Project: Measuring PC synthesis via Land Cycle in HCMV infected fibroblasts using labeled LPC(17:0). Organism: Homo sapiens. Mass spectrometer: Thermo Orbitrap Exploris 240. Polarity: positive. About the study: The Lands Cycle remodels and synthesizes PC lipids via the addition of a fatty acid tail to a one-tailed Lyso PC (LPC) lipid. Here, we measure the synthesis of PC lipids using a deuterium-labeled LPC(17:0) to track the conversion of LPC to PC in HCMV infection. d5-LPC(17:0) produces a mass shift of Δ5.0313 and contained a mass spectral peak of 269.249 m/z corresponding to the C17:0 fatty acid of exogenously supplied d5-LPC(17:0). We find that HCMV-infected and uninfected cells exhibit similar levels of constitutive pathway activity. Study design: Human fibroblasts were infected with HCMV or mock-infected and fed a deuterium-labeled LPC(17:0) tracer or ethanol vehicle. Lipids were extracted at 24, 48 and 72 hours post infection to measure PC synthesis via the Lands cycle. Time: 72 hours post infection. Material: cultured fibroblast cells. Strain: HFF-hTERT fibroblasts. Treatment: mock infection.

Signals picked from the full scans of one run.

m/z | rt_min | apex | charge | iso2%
404.6860 | 1.69 | 5.4e4 | - | -
426.0877 | 1.69 | 5.1e4 | - | -
656.1969 | 1.70 | 5.4e5 | - | -
1020.2128 | 1.71 | 6.8e4 | - | -
730.4208 | 1.71 | 5.1e4 | - | -
439.1880 | 1.73 | 7.5e4 | - | -
862.3111 | 1.73 | 7.2e4 | - | -
233.0783 | 1.73 | 7.2e4 | - | -
415.1517 | 1.73 | 6.3e4 | - | -
841.3816 | 1.73 | 5.8e4 | - | -
379.1306 | 1.74 | 1.5e5 | - | -
250.1776 | 1.74 | 9.8e4 | - | -
950.2746 | 1.74 | 6.0e4 | - | -
634.1035 | 1.74 | 5.1e4 | - | -
425.2145 | 1.74 | 4.9e4 | - | -
298.1778 | 1.76 | 7.1e4 | - | -
827.4054 | 1.77 | 6.6e4 | - | -
864.3080 | 1.78 | 9.2e4 | - | -
209.1171 | 1.78 | 7.6e4 | - | -
232.8965 | 1.78 | 6.7e4 | - | -
897.2194 | 1.78 | 6.2e4 | - | -
470.1138 | 1.80 | 1.6e5 | - | -
705.1782 | 1.80 | 1.2e5 | - | -
622.1635 | 1.80 | 1.1e5 | - | -
846.3365 | 1.81 | 1.7e5 | - | -
464.1550 | 1.81 | 1.6e5 | - | -
457.1986 | 1.81 | 6.6e4 | - | -
677.1260 | 1.82 | 2.5e5 | - | -
463.2666 | 1.82 | 2.0e5 | - | -
282.2038 | 1.82 | 1.6e5 | - | -
662.1557 | 1.82 | 1.4e5 | - | -
426.3142 | 1.82 | 1.3e5 | - | -
444.3435 | 1.82 | 1.1e5 | - | -
431.0949 | 1.82 | 8.0e4 | - | -
483.3525 | 1.84 | 5.3e5 | - | -
447.2927 | 1.84 | 3.1e5 | - | -
521.3082 | 1.84 | 2.7e5 | - | -
700.2228 | 1.84 | 1.9e5 | - | -
261.1096 | 1.84 | 1.6e5 | - | -
834.3571 | 1.84 | 1.5e5 | - | -
639.1706 | 1.84 | 9.1e4 | - | -
534.1966 | 1.84 | 9.1e4 | - | -
854.1964 | 1.85 | 1.0e5 | - | -
259.1692 | 1.85 | 5.8e4 | - | -
617.1260 | 1.86 | 3.2e5 | - | -
454.1075 | 1.86 | 1.1e5 | - | -
661.1522 | 1.88 | 3.1e5 | - | -
226.1801 | 1.88 | 8.4e4 | - | -
516.2225 | 1.89 | 3.3e5 | - | -
387.0979 | 1.89 | 3.0e5 | - | -
367.2689 | 1.89 | 2.6e5 | - | -
384.2956 | 1.89 | 2.3e5 | - | -
595.1441 | 1.89 | 1.4e5 | - | -
420.1287 | 1.89 | 1.3e5 | - | -
397.1412 | 1.89 | 8.6e4 | - | -
597.2033 | 1.91 | 5.2e5 | - | -
879.2089 | 1.91 | 4.7e5 | - | -
491.1739 | 1.91 | 4.5e5 | - | -
440.2118 | 1.91 | 3.7e5 | - | -
505.3342 | 1.91 | 2.1e5 | - | -
806.2181 | 1.91 | 1.7e5 | - | -
497.1316 | 1.91 | 1.0e5 | - | -
425.0456 | 1.91 | 8.6e4 | - | -
425.3108 | 1.92 | 5.0e5 | - | -
760.1860 | 1.92 | 3.9e5 | 1 | -
366.2637 | 1.92 | 3.0e5 | - | -
657.2002 | 1.92 | 2.3e5 | - | -
274.2739 | 1.92 | 2.0e5 | - | -
277.1794 | 1.92 | 1.6e5 | - | -
1042.2865 | 1.92 | 1.6e5 | - | -
853.1934 | 1.92 | 1.6e5 | - | -
568.1444 | 1.93 | 2.4e5 | - | -
432.1257 | 1.93 | 2.2e5 | - | -
756.2541 | 1.93 | 1.3e5 | - | -
478.3160 | 1.93 | 1.2e5 | - | -
846.3367 | 1.93 | 9.0e4 | - | -
825.1415 | 1.93 | 8.9e4 | - | -
823.4100 | 1.93 | 7.4e4 | - | -
633.1000 | 1.95 | 2.0e5 | - | -
484.2689 | 1.95 | 1.5e5 | - | -
998.2604 | 1.95 | 1.5e5 | - | -
816.3861 | 1.95 | 1.5e5 | - | -
819.3614 | 1.95 | 1.4e5 | - | -
798.4151 | 1.95 | 1.4e5 | - | -
489.2244 | 1.95 | 9.5e4 | - | -
273.0908 | 1.95 | 8.6e4 | - | -
531.2416 | 1.96 | 4.5e5 | - | -
237.0757 | 1.96 | 2.7e5 | - | -
573.0995 | 1.96 | 1.2e5 | - | -
589.0735 | 1.96 | 9.6e4 | - | -
486.3634 | 1.97 | 2.2e5 | - | -
528.2224 | 1.97 | 2.0e5 | - | -
285.1331 | 1.99 | 6.0e5 | - | -
414.2850 | 1.99 | 5.2e5 | 1 | -
323.1851 | 1.99 | 4.5e5 | - | -
997.2575 | 1.99 | 3.6e5 | - | -
484.2881 | 1.99 | 2.9e5 | - | -
1045.2356 | 1.99 | 1.7e5 | - | -
809.1675 | 1.99 | 1.7e5 | - | -
483.2918 | 1.99 | 1.5e5 | - | -
618.1294 | 1.99 | 1.3e5 | - | -
449.1524 | 1.99 | 1.1e5 | - | -
1001.2095 | 1.99 | 1.0e5 | - | -
544.3857 | 1.99 | 9.1e4 | - | -
541.3941 | 2.00 | 4.0e5 | 1 | -
439.2849 | 2.00 | 3.5e5 | - | -
505.2173 | 2.00 | 2.6e5 | - | -
755.2511 | 2.00 | 2.2e5 | - | -
342.1991 | 2.00 | 1.7e5 | - | -
498.3787 | 2.00 | 1.5e5 | - | -
281.1018 | 2.00 | 1.4e5 | - | -
391.2844 | 2.00 | 1.3e5 | - | -
569.1480 | 2.00 | 1.0e5 | - | -
397.2584 | 2.02 | 3.4e5 | 1 | -
257.2668 | 2.03 | 1.7e5 | - | -
544.4052 | 2.03 | 1.4e5 | - | -
573.1360 | 2.03 | 8.8e4 | - | -
489.1944 | 2.03 | 8.5e4 | - | -
209.0597 | 2.03 | 6.7e4 | - | -
892.2642 | 2.04 | 1.8e5 | - | -
517.2259 | 2.04 | 1.2e5 | - | -
387.0973 | 2.06 | 4.9e5 | - | -
1041.2837 | 2.06 | 3.1e5 | - | -
237.0757 | 2.06 | 2.2e5 | - | -
466.2585 | 2.06 | 1.0e5 | - | -
311.1295 | 2.06 | 1.0e5 | - | -
279.0932 | 2.06 | 7.0e4 | - | -
420.2435 | 2.07 | 2.5e5 | - | -
413.1227 | 2.07 | 6.0e4 | - | -
807.1309 | 2.08 | 2.6e5 | - | -
880.2122 | 2.08 | 2.3e5 | - | -
409.0796 | 2.08 | 2.3e5 | - | -
952.2282 | 2.08 | 2.1e5 | - | -
218.1540 | 2.08 | 1.2e5 | - | -
1085.3107 | 2.08 | 9.6e4 | - | -
425.3108 | 2.10 | 3.3e5 | - | -
532.2443 | 2.10 | 8.3e4 | - | -
836.1864 | 2.11 | 4.0e5 | - | -
465.0322 | 2.11 | 2.6e5 | - | -
574.2642 | 2.11 | 1.5e5 | - | -
324.1885 | 2.11 | 1.3e5 | - | -
223.0635 | 2.11 | 7.1e4 | - | -
893.2675 | 2.13 | 1.3e5 | - | -
373.0918 | 2.14 | 1.7e5 | - | -
484.1963 | 2.14 | 1.6e5 | - | -
687.1994 | 2.15 | 2.0e5 | - | -
516.9735 | 2.15 | 1.2e5 | - | -
576.9292 | 2.15 | 9.1e4 | - | -
328.1447 | 2.17 | 2.2e5 | - | -
602.4469 | 2.17 | 1.8e5 | - | -
219.1742 | 2.17 | 8.4e4 | - | -
445.1491 | 2.18 | 1.1e5 | - | -
249.1827 | 2.19 | 2.2e5 | - | -
599.4357 | 2.19 | 1.6e5 | - | -
680.2326 | 2.19 | 1.5e5 | - | -
1071.2525 | 2.19 | 1.5e5 | 1 | -
711.2248 | 2.19 | 1.3e5 | - | -
1276.3503 | 2.19 | 1.3e5 | - | -
285.0941 | 2.19 | 1.3e5 | - | -
645.1476 | 2.21 | 5.5e5 | - | -
793.1632 | 2.21 | 5.1e5 | - | -
947.2930 | 2.21 | 1.7e5 | - | -
942.8458 | 2.21 | 9.7e4 | - | -
487.2152 | 2.22 | 2.5e5 | - | -
830.9493 | 2.22 | 2.4e5 | - | -
884.8873 | 2.22 | 1.4e5 | - | -
387.0976 | 2.23 | 6.0e5 | - | -
1084.3079 | 2.23 | 2.4e5 | - | -
273.0909 | 2.23 | 1.6e5 | - | -
423.2140 | 2.23 | 1.3e5 | - | -
417.1180 | 2.23 | 1.1e5 | - | -
715.0323 | 2.25 | 4.8e5 | - | -
687.1676 | 2.25 | 3.3e5 | - | -
766.9738 | 2.25 | 3.2e5 | - | -
768.9706 | 2.25 | 2.8e5 | - | -
342.0687 | 2.25 | 1.8e5 | - | -
436.2172 | 2.25 | 9.5e4 | - | -
683.2154 | 2.26 | 4.5e5 | - | -
1188.2965 | 2.26 | 3.9e5 | - | -
409.0802 | 2.26 | 3.2e5 | - | -
772.9905 | 2.26 | 3.2e5 | - | -
774.9877 | 2.26 | 2.8e5 | - | -
788.9648 | 2.26 | 2.1e5 | - | -
208.2059 | 2.26 | 1.3e5 | - | -
472.1679 | 2.28 | 2.9e5 | - | -
611.1836 | 2.28 | 2.3e5 | - | -
760.2207 | 2.29 | 3.1e5 | - | -
674.0515 | 2.29 | 3.0e5 | - | -
409.2373 | 2.29 | 2.6e5 | - | -
1189.3003 | 2.30 | 3.5e5 | - | -
1029.2319 | 2.30 | 3.3e5 | - | -
665.1857 | 2.30 | 3.3e5 | - | -
675.0448 | 2.30 | 3.0e5 | - | -
228.9654 | 2.30 | 2.7e5 | - | -
608.1757 | 2.32 | 6.2e5 | - | -
723.2832 | 2.32 | 4.1e5 | - | -
445.1683 | 2.32 | 3.1e5 | - | -
311.1851 | 2.32 | 2.1e5 | - | -
1287.1406 | 2.32 | 2.0e5 | - | -
1040.2805 | 2.33 | 5.5e5 | - | -
662.0893 | 2.33 | 5.3e5 | - | -
1249.1745 | 2.33 | 3.3e5 | - | -
818.3574 | 2.33 | 2.7e5 | - | -
618.0992 | 2.33 | 2.7e5 | - | -
209.1171 | 2.33 | 2.2e5 | - | -
1340.1439 | 2.33 | 2.1e5 | - | -
999.1731 | 2.34 | 5.3e5 | - | -
1216.3187 | 2.34 | 3.5e5 | - | -
1343.1017 | 2.34 | 3.4e5 | - | -
978.2438 | 2.34 | 3.4e5 | - | -
1022.2700 | 2.34 | 3.0e5 | - | -
1293.1615 | 2.34 | 2.8e5 | - | -
624.2243 | 2.34 | 2.3e5 | - | -
210.1934 | 2.34 | 2.0e5 | - | -
368.2412 | 2.36 | 5.2e5 | - | -
207.0651 | 2.36 | 3.5e5 | - | -
1286.1464 | 2.36 | 3.2e5 | - | -
1263.6812 | 2.36 | 2.3e5 | - | -
1345.1011 | 2.37 | 4.3e5 | - | -
998.6087 | 2.37 | 4.2e5 | - | -
1232.3243 | 2.37 | 3.8e5 | - | -
637.1905 | 2.37 | 3.7e5 | - | -
986.2080 | 2.38 | 4.6e5 | - | -
624.2319 | 2.38 | 3.2e5 | - | -
979.2472 | 2.38 | 3.1e5 | - | -
659.0803 | 2.38 | 2.9e5 | - | -
660.0746 | 2.40 | 6.0e5 | - | -
533.1439 | 2.40 | 5.8e5 | - | -
618.0907 | 2.40 | 5.3e5 | - | -
651.0568 | 2.40 | 4.7e5 | - | -
875.2568 | 2.40 | 4.0e5 | - | -
1001.5880 | 2.40 | 2.8e5 | - | -
1215.3158 | 2.41 | 6.0e5 | - | -
717.0291 | 2.41 | 2.9e5 | - | -
436.2693 | 2.41 | 2.5e5 | - | -
1238.2137 | 2.41 | 2.1e5 | - | -
709.0155 | 2.43 | 4.9e5 | - | -
674.0513 | 2.43 | 2.4e5 | - | -
772.9908 | 2.44 | 2.5e5 | - | -
624.1693 | 2.45 | 3.2e5 | - | -
641.1945 | 2.45 | 3.2e5 | - | -
228.9663 | 2.45 | 2.6e5 | - | -
904.2697 | 2.45 | 2.5e5 | - | -
711.0124 | 2.47 | 3.3e5 | - | -
706.0570 | 2.47 | 2.7e5 | - | -
675.0451 | 2.47 | 2.1e5 | - | -
729.0726 | 2.48 | 5.3e5 | - | -
489.1945 | 2.48 | 2.8e5 | - | -
284.2947 | 2.49 | 2.2e5 | - | -
1280.1871 | 2.51 | 2.9e5 | - | -
439.2845 | 2.51 | 2.6e5 | - | -
506.1809 | 2.51 | 2.6e5 | - | -
484.2540 | 2.52 | 5.9e5 | 1 | -
680.2596 | 2.52 | 5.6e5 | - | -
698.2543 | 2.52 | 2.3e5 | - | -
581.1444 | 2.52 | 2.3e5 | - | -
322.1801 | 2.52 | 2.1e5 | - | -
684.0929 | 2.53 | 5.4e5 | 1 | -
404.1244 | 2.53 | 4.1e5 | - | -
323.1851 | 2.53 | 2.1e5 | - | -
723.2835 | 2.53 | 1.9e5 | - | -
307.2478 | 2.53 | 1.6e5 | - | -
704.0598 | 2.55 | 3.9e5 | - | -
683.2155 | 2.55 | 2.9e5 | - | -
1292.1618 | 2.55 | 2.6e5 | - | -
719.0643 | 2.55 | 2.0e5 | - | -
1287.1426 | 2.56 | 3.9e5 | - | -
235.1692 | 2.56 | 3.2e5 | - | -
489.1541 | 2.56 | 2.6e5 | - | -
1295.1678 | 2.56 | 1.9e5 | - | -
1285.1430 | 2.58 | 3.6e5 | - | -
852.1602 | 2.58 | 2.0e5 | - | -
674.0515 | 2.59 | 2.6e5 | - | -
210.1933 | 2.60 | 1.7e5 | - | -
833.2368 | 2.62 | 5.1e5 | - | -
611.1829 | 2.62 | 2.7e5 | - | -
277.1797 | 2.62 | 2.4e5 | - | -
831.2486 | 2.62 | 1.7e5 | - | -
221.1171 | 2.62 | 1.7e5 | - | -
813.2012 | 2.63 | 4.1e5 | 1 | -
551.1736 | 2.63 | 1.9e5 | - | -
534.1473 | 2.63 | 1.8e5 | - | -
555.1256 | 2.64 | 1.9e5 | - | -
668.1061 | 2.66 | 4.0e5 | - | -
1380.3402 | 2.66 | 2.0e5 | - | -
851.1568 | 2.67 | 4.1e5 | - | -
837.1891 | 2.67 | 4.0e5 | - | -
618.0910 | 2.67 | 2.4e5 | - | -
1249.1748 | 2.67 | 1.6e5 | - | -
1238.2142 | 2.67 | 1.5e5 | - | -
449.1204 | 2.67 | 1.3e5 | - | -
288.2532 | 2.68 | 5.3e5 | - | -
445.1684 | 2.68 | 3.1e5 | - | -
484.2692 | 2.68 | 2.1e5 | - | -
485.2573 | 2.68 | 2.0e5 | - | -
834.2387 | 2.68 | 1.8e5 | - | -
903.2664 | 2.68 | 1.4e5 | - | -
651.2262 | 2.68 | 1.4e5 | - | -
699.2537 | 2.68 | 1.2e5 | - | -
516.2432 | 2.70 | 4.4e5 | - | -
1001.0861 | 2.70 | 1.9e5 | - | -
409.2372 | 2.70 | 1.8e5 | - | -
769.1753 | 2.70 | 1.7e5 | - | -
265.1798 | 2.70 | 1.1e5 | - | -
1233.3274 | 2.71 | 2.0e5 | - | -
879.2089 | 2.71 | 1.3e5 | - | -
719.0444 | 2.73 | 4.3e5 | 1 | -
1066.2967 | 2.73 | 3.6e5 | 1 | -
760.1863 | 2.73 | 1.6e5 | - | -
725.0612 | 2.73 | 1.6e5 | - | -
824.9326 | 2.73 | 1.6e5 | - | -
478.3161 | 2.74 | 1.7e5 | - | -
742.0506 | 2.74 | 1.4e5 | - | -
1286.1464 | 2.74 | 1.2e5 | - | -
781.0143 | 2.74 | 1.2e5 | - | -
790.5876 | 2.77 | 3.6e5 | 1 | -
1291.1602 | 2.77 | 1.6e5 | - | -
609.1792 | 2.77 | 1.2e5 | - | -
249.1826 | 2.77 | 9.7e4 | - | -
466.2587 | 2.77 | 8.2e4 | - | -
437.2728 | 2.77 | 7.8e4 | - | -
493.1467 | 2.78 | 9.4e4 | - | -
710.0182 | 2.79 | 1.8e5 | - | -
721.0409 | 2.79 | 1.5e5 | - | -
808.1345 | 2.81 | 2.1e5 | - | -
1260.2203 | 2.81 | 9.2e4 | - | -
718.0331 | 2.81 | 7.8e4 | - | -
730.0761 | 2.81 | 7.0e4 | - | -
789.2103 | 2.82 | 2.6e5 | - | -
774.9876 | 2.82 | 2.2e5 | - | -
770.1783 | 2.83 | 1.2e5 | - | -
807.1312 | 2.85 | 4.0e5 | - | -
872.2746 | 2.85 | 1.1e5 | - | -
916.3276 | 2.85 | 1.0e5 | - | -
996.2541 | 2.85 | 9.1e4 | - | -
871.2986 | 2.86 | 1.6e5 | - | -
341.0653 | 2.86 | 1.1e5 | - | -
551.1738 | 2.86 | 9.3e4 | - | -
778.9998 | 2.86 | 8.9e4 | - | -
832.9460 | 2.86 | 8.8e4 | - | -
828.9266 | 2.86 | 8.4e4 | - | -
452.1033 | 2.86 | 7.4e4 | - | -
761.1901 | 2.86 | 7.0e4 | - | -
1346.1028 | 2.88 | 8.9e4 | - | -
817.2203 | 2.88 | 7.4e4 | - | -
283.0786 | 2.88 | 7.0e4 | - | -
773.9943 | 2.89 | 1.1e5 | - | -
793.0479 | 2.89 | 6.6e4 | - | -
315.1953 | 2.89 | 6.2e4 | - | -
501.3826 | 2.89 | 5.9e4 | - | -
1068.3036 | 2.90 | 7.4e4 | - | -
530.2384 | 2.90 | 6.3e4 | - | -
200.2009 | 2.92 | 3.3e5 | - | -
442.3374 | 2.92 | 7.2e4 | - | -
770.9681 | 2.92 | 6.7e4 | - | -
1259.3422 | 2.92 | 5.4e4 | - | -
369.1000 | 2.93 | 1.5e5 | - | -
795.7089 | 2.93 | 7.8e4 | - | -
856.2793 | 2.93 | 7.0e4 | - | -
1337.3165 | 2.93 | 6.0e4 | - | -
742.0513 | 2.94 | 7.8e4 | - | -
817.7218 | 2.94 | 7.7e4 | - | -
653.0540 | 2.94 | 7.4e4 | - | -
273.0909 | 2.96 | 5.9e4 | - | -
884.5929 | 2.96 | 5.9e4 | - | -
1382.3465 | 2.96 | 5.2e4 | - | -
838.1917 | 2.96 | 5.1e4 | - | -
332.3311 | 2.97 | 6.9e4 | - | -
840.5665 | 3.00 | 6.9e4 | - | -
796.5407 | 3.03 | 1.3e5 | - | -
752.5148 | 3.04 | 1.5e5 | 1 | -
469.1857 | 3.04 | 1.2e5 | 1 | -
201.2042 | 3.04 | 8.0e4 | - | -
486.2122 | 3.08 | 2.9e5 | 1 | -
345.1848 | 3.08 | 1.8e5 | 1 | -
491.1676 | 3.08 | 8.4e4 | - | -
301.1409 | 3.08 | 5.5e4 | - | -
708.4888 | 3.11 | 2.0e5 | 1 | -
851.1116 | 3.15 | 9.9e4 | - | -
1027.2254 | 3.16 | 6.2e5 | 1 | 19
383.2040 | 3.16 | 2.2e5 | 1 | -
848.6292 | 3.16 | 9.3e4 | - | -
665.4662 | 3.16 | 7.8e4 | - | -
795.2073 | 3.16 | 7.0e4 | - | -
907.0741 | 3.16 | 5.3e4 | - | -
797.5443 | 3.16 | 5.0e4 | - | -
828.2490 | 3.19 | 7.1e4 | - | -
1025.2788 | 3.20 | 1.3e5 | - | -
641.1627 | 3.22 | 2.6e5 | - | -
664.4628 | 3.22 | 2.0e5 | - | -
619.1806 | 3.22 | 1.7e5 | 1 | -
259.1539 | 3.22 | 7.0e4 | - | -
399.2507 | 3.23 | 2.3e5 | 1 | -
620.4366 | 3.23 | 2.1e5 | 1 | -
1107.3674 | 3.23 | 8.2e4 | 1 | -
809.1379 | 3.23 | 4.9e4 | - | -
576.4106 | 3.25 | 2.1e5 | - | -
642.1661 | 3.26 | 1.0e5 | - | -
657.1366 | 3.26 | 5.8e4 | - | -
577.4139 | 3.29 | 7.7e4 | - | -
